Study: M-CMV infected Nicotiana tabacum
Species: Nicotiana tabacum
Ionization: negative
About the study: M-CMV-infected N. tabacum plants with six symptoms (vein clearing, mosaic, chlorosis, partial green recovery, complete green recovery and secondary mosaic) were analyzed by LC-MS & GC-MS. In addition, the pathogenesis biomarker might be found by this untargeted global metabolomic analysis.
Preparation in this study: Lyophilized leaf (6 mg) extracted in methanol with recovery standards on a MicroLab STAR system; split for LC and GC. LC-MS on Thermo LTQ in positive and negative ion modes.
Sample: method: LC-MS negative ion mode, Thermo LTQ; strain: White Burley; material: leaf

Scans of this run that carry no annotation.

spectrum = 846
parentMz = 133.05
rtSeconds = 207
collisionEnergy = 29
mass/charge, int
132.92, 1000
114.69, 88
100.91, 9
88.71, 12

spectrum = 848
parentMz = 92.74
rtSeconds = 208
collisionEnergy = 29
mass/charge, int
92.78, 1000
90.90, 1

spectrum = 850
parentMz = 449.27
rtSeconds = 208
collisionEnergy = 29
mass/charge, int
258.20, 62
256.96, 635
241.98, 46
240.93, 1000
238.93, 195

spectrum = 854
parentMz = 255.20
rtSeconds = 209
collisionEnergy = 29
mass/charge, int
255.36, 903
247.15, 62
241.80, 91
240.96, 79
239.80, 64
238.08, 87
237.21, 447
235.90, 246
228.05, 30
227.07, 34
226.05, 41
224.88, 216
222.82, 41
215.13, 38
211.01, 601
209.95, 245
196.03, 42
195.07, 189
193.01, 46
192.13, 80
178.92, 43
170.33, 36
154.01, 1000
152.91, 40
112.85, 41
88.91, 31

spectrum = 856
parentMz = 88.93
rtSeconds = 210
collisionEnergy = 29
mass/charge, int
88.76, 1000
75.94, 1

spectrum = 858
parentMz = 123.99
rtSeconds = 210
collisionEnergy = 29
mass/charge, int
123.85, 586
107.76, 30
104.78, 99
90.81, 67
79.56, 712
61.77, 1000

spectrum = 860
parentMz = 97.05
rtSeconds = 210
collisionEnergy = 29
mass/charge, int
96.72, 1000
52.74, 39

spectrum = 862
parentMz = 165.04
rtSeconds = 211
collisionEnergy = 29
mass/charge, int
164.80, 643
149.93, 142
148.80, 817
147.84, 149
146.94, 530
146.33, 132
136.94, 1000
135.96, 337
133.97, 191
132.89, 703
131.77, 187
121.90, 145
120.93, 779
119.91, 127
117.98, 138
114.90, 130
103.99, 107
102.86, 187
101.94, 234
100.94, 397
99.92, 264
92.79, 378
91.83, 190
86.84, 218
75.71, 133
74.81, 192
73.81, 236
60.83, 123

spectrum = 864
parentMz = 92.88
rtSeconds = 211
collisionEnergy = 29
mass/charge, int
92.75, 1000
73.96, 1
72.94, 3
61.97, 1
60.92, 1

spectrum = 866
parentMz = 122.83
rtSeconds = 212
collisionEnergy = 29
mass/charge, int
122.86, 1000
107.85, 12
103.65, 58
94.87, 16
93.92, 9
90.55, 29
80.04, 10
77.95, 62
60.92, 8
59.89, 15

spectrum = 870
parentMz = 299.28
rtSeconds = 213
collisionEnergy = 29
mass/charge, int
282.21, 60
281.14, 393
264.25, 101
263.23, 560
230.07, 34
220.20, 46
219.12, 311
211.01, 188
202.13, 103
201.04, 1000
199.05, 65
192.98, 145
184.10, 65
183.03, 765
182.09, 33
180.93, 290
169.03, 34
167.03, 34
164.99, 177
156.96, 44
155.05, 148
148.97, 173
142.84, 276
139.08, 83
96.96, 107

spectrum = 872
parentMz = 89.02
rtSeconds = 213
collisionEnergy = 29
mass/charge, int
88.78, 1000
87.76, 83

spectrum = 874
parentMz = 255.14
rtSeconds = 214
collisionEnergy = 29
mass/charge, int
255.17, 1000
248.92, 81
246.55, 62
245.73, 248
240.69, 203
239.72, 89
238.35, 166
237.16, 824
236.29, 368
234.13, 80
232.39, 50
229.82, 65
226.01, 49
224.97, 94
223.06, 80
219.08, 45
211.94, 53
211.05, 363
210.20, 141
209.32, 108
194.93, 56
192.11, 38
191.30, 48
170.69, 39
160.59, 47
151.88, 40
127.07, 62
98.87, 47

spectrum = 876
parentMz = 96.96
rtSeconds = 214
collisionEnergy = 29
mass/charge, int
96.78, 1000
52.61, 45

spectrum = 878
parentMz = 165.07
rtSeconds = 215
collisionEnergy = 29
mass/charge, int
164.87, 493
149.96, 173
148.82, 590
147.81, 151
146.94, 594
145.72, 180
137.99, 132
136.87, 1000
135.81, 347
133.90, 292
132.97, 818
131.72, 132
121.95, 106
120.86, 450
102.99, 111
101.93, 183
100.81, 422
99.97, 166
92.69, 431
92.06, 124
86.77, 131
83.65, 124
75.81, 97
74.86, 144
73.77, 221
72.96, 101
60.71, 96
59.71, 99

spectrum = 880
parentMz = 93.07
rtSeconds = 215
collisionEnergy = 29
mass/charge, int
92.74, 1000
73.99, 1

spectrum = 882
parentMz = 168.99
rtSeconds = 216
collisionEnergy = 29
mass/charge, int
168.96, 202
124.87, 1000

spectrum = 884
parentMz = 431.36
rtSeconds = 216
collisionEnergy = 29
mass/charge, int
262.19, 98
261.08, 1000
188.01, 76
186.95, 836
125.00, 57

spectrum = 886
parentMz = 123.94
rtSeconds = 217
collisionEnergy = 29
mass/charge, int
123.83, 709
104.72, 155
103.78, 34
91.81, 31
90.66, 82
79.74, 602
79.10, 84
61.68, 1000
59.86, 45

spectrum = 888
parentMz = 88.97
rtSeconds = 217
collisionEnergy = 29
mass/charge, int
88.75, 1000
76.96, 1
61.04, 1
59.04, 1

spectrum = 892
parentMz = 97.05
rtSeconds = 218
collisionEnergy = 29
mass/charge, int
96.89, 1000
52.70, 37

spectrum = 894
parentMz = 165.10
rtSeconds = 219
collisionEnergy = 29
mass/charge, int
165.06, 438
150.95, 51
149.66, 107
148.74, 1000
146.89, 509
137.83, 102
136.91, 862
135.77, 148
135.00, 167
133.87, 209
132.70, 606
120.86, 464
120.16, 134
118.90, 106
114.84, 103
102.96, 124
101.78, 161
100.93, 278
99.81, 153
92.92, 327
86.95, 186
84.84, 80
83.82, 136
74.77, 244
73.83, 112
70.88, 56
60.69, 97
59.73, 111

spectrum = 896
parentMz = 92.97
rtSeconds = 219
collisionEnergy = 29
mass/charge, int
92.70, 1000
91.92, 182

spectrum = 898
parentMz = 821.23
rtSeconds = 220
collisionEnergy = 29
mass/charge, int
803.32, 66
789.41, 101
698.40, 1000
666.42, 48

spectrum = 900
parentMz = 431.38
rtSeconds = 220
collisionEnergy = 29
mass/charge, int
262.16, 107
261.00, 1000
187.94, 68
186.95, 874
125.00, 47

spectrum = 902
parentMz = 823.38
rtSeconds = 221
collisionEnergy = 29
mass/charge, int
804.35, 38
803.31, 56
789.41, 43
700.35, 65
699.35, 518
698.45, 1000

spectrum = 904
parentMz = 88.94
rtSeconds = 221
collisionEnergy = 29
mass/charge, int
88.84, 1000
87.92, 99

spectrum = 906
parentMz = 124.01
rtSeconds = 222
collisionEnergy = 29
mass/charge, int
123.83, 685
104.91, 173
103.82, 57
96.69, 65
90.76, 70
79.58, 604
78.72, 43
61.65, 1000

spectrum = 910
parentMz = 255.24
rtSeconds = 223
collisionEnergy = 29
mass/charge, int
255.32, 1000
249.14, 28
242.91, 45
241.84, 114
240.96, 99
238.15, 130
237.13, 695
235.66, 56
228.73, 57
224.98, 104
221.82, 142
218.50, 36
214.57, 32
212.08, 151
211.06, 658
208.64, 67
197.02, 86
194.14, 74
193.09, 98
192.03, 127
182.90, 59
171.11, 104
167.01, 79
159.12, 23
157.08, 49
153.96, 24
135.02, 33
96.94, 21

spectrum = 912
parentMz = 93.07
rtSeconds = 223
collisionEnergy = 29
mass/charge, int
92.73, 1000
73.94, 1
72.98, 1

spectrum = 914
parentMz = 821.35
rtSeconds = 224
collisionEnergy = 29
mass/charge, int
804.53, 57
803.46, 322
789.33, 39
771.32, 42
699.33, 166
698.23, 1000
666.33, 34
657.36, 61
656.36, 64

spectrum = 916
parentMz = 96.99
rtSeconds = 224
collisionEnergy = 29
mass/charge, int
96.73, 1000
52.69, 33

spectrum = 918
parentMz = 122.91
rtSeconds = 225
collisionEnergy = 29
mass/charge, int
122.81, 1000
104.98, 9
103.92, 28
102.03, 13
94.98, 10
93.80, 17
92.94, 10
90.77, 52
89.87, 3
77.72, 34
59.91, 14

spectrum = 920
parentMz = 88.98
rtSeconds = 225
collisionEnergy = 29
mass/charge, int
88.72, 1000
58.97, 1

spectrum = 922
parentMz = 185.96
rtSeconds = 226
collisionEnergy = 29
mass/charge, int
186.13, 137
169.04, 125
168.06, 458
166.99, 1000
166.15, 464
156.91, 63
154.97, 82
154.07, 95
149.09, 74
147.99, 278
146.93, 380
140.89, 483
139.80, 71
138.83, 68
135.98, 65
124.95, 450
123.91, 290
122.82, 169
121.80, 160
116.87, 137
115.93, 163
114.72, 87
110.85, 64
92.91, 163
91.97, 153
91.17, 119
90.14, 76
89.03, 61

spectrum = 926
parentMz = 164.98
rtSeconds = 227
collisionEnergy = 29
mass/charge, int
164.95, 413
149.89, 147
148.95, 1000
147.84, 131
146.98, 788
145.87, 84
136.95, 814
136.02, 492
135.11, 117
134.11, 89
133.01, 604
131.92, 104
121.91, 77
120.85, 660
119.96, 173
119.05, 151
102.89, 174
101.76, 211
100.94, 382
99.92, 123
92.79, 304
90.73, 139
86.82, 239
83.73, 94
75.78, 128
74.84, 212
73.85, 151
60.89, 101

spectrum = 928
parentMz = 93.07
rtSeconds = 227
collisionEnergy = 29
mass/charge, int
92.74, 1000
74.89, 1
60.90, 1

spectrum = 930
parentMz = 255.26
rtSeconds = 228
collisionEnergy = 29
mass/charge, int
255.16, 1000
249.48, 104
248.84, 254
240.43, 199
239.09, 45
238.15, 166
237.19, 596
236.30, 429
229.99, 70
228.76, 77
227.11, 80
225.02, 122
223.00, 129
218.95, 36
213.15, 158
212.24, 241
211.18, 631
210.42, 162
199.12, 180
197.16, 91
193.03, 115
183.19, 389
178.89, 111
171.11, 57
163.09, 38
161.96, 53
139.18, 46
114.97, 53

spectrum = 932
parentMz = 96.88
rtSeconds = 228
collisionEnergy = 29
mass/charge, int
96.63, 1000
52.80, 37

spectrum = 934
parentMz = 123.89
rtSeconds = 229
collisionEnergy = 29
mass/charge, int
123.85, 786
104.83, 57
103.74, 85
90.58, 96
79.84, 562
79.23, 257
61.77, 1000
59.82, 55

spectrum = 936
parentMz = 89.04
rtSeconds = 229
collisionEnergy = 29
mass/charge, int
88.83, 1000
70.99, 1

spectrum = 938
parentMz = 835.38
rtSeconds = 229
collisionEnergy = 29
mass/charge, int
804.37, 121
803.47, 1000
771.43, 199

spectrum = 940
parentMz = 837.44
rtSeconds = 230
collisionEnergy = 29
mass/charge, int
805.38, 108
804.41, 428
803.36, 1000
772.56, 79
771.61, 138

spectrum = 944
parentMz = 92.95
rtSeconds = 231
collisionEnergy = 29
mass/charge, int
92.89, 1000
91.91, 145

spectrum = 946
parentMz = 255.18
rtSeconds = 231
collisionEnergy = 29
mass/charge, int
255.26, 1000
242.95, 84
242.04, 62
239.73, 193
238.06, 94
237.14, 366
235.85, 115
233.17, 78
228.63, 90
227.41, 47
226.38, 45
225.17, 119
222.93, 52
221.91, 46
211.74, 38
210.75, 766
209.25, 40
203.76, 39
197.11, 54
196.26, 123
193.36, 98
192.12, 45
183.09, 121
179.85, 47
170.21, 58
169.06, 40
143.13, 65
111.24, 44

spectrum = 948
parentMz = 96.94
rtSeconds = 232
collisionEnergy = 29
mass/charge, int
96.70, 1000
52.71, 33

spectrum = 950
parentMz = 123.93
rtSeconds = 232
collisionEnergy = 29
mass/charge, int
123.78, 537
104.81, 101
92.89, 34
90.78, 62
79.53, 912
61.74, 1000
59.71, 49

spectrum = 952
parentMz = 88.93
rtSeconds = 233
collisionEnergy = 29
mass/charge, int
88.82, 1000
74.88, 3

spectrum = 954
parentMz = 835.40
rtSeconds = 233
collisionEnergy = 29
mass/charge, int
804.41, 290
803.36, 1000
772.46, 122
771.39, 334
727.44, 52
712.36, 54

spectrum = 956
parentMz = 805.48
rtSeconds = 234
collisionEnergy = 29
mass/charge, int
774.40, 422
773.36, 1000
730.46, 57
729.45, 141
682.25, 65
651.36, 32
650.49, 36

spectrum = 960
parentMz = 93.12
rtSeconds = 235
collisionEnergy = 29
mass/charge, int
92.79, 1000
91.88, 151
